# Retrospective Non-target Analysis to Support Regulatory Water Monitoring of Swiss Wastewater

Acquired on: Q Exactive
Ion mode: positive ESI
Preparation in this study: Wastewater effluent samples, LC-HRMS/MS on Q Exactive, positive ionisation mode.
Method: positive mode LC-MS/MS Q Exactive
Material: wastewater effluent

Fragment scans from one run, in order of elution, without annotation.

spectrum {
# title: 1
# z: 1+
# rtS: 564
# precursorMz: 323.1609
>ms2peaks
MZ 50.9591 INT 31, MZ 83.0607 INT 100, MZ 86.0970 INT 45, MZ 87.1213 INT 30, MZ 96.0685 INT 76
MZ 111.1330 INT 38, MZ 140.8612 INT 33, MZ 145.8711 INT 32, MZ 213.8111 INT 41, MZ 300.7657 INT 35
}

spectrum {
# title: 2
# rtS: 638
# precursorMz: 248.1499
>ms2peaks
MZ 84.9602 INT 23, MZ 99.0921 INT 29, MZ 141.0373 INT 32, MZ 178.8454 INT 21, MZ 184.0631 INT 22
MZ 202.0392 INT 22, MZ 215.0796 INT 29, MZ 230.0843 INT 29, MZ 230.1002 INT 100
}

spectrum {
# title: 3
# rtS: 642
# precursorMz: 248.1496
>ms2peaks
MZ 58.0655 INT 13, MZ 88.8683 INT 15, MZ 139.0877 INT 23, MZ 184.0298 INT 22, MZ 188.1066 INT 18
MZ 202.1225 INT 30, MZ 220.1336 INT 100, MZ 230.0813 INT 20, MZ 230.1192 INT 45, MZ 233.1415 INT 33
}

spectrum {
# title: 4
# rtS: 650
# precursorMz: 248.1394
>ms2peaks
MZ 81.0447 INT 38, MZ 106.0863 INT 100, MZ 122.9423 INT 38, MZ 187.7772 INT 37, MZ 230.0817 INT 89
MZ 230.1197 INT 86, MZ 233.1425 INT 76
}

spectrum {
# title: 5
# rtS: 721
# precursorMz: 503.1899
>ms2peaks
MZ 80.9479 INT 56, MZ 83.0605 INT 100, MZ 96.0683 INT 46, MZ 123.0920 INT 39, MZ 128.0581 INT 41
MZ 149.0611 INT 46, MZ 414.3599 INT 44
}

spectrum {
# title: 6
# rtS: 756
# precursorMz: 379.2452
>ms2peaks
MZ 58.0655 INT 55, MZ 80.9482 INT 71, MZ 81.0702 INT 48, MZ 83.0606 INT 76, MZ 121.0652 INT 36
MZ 139.0872 INT 39, MZ 148.9573 INT 36, MZ 149.0604 INT 100, MZ 229.0442 INT 36, MZ 232.0758 INT 36
}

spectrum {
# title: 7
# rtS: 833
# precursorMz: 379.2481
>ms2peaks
MZ 62.9821 INT 45, MZ 80.9482 INT 59, MZ 81.0697 INT 37, MZ 83.0607 INT 72, MZ 98.0605 INT 100
MZ 107.0494 INT 62, MZ 149.0608 INT 99, MZ 150.0645 INT 42, MZ 211.1858 INT 41, MZ 370.7581 INT 32
}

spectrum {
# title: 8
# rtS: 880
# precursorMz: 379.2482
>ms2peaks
MZ 62.9820 INT 50, MZ 80.9478 INT 93, MZ 81.0700 INT 56, MZ 83.0605 INT 99, MZ 95.0857 INT 58
MZ 98.0603 INT 89, MZ 121.0648 INT 43, MZ 133.0647 INT 45, MZ 149.0603 INT 100, MZ 305.1507 INT 47
}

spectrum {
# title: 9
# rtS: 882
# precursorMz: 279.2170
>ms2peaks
MZ 57.0703 INT 6, MZ 149.0238 INT 100, MZ 219.0576 INT 23
}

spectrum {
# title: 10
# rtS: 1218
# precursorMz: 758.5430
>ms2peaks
MZ 73.0470 INT 29, MZ 91.0577 INT 66, MZ 149.0457 INT 33, MZ 167.0560 INT 52, MZ 225.0439 INT 23
MZ 239.0958 INT 26, MZ 281.0528 INT 16, MZ 299.0625 INT 100, MZ 344.9767 INT 23, MZ 359.0298 INT 43
}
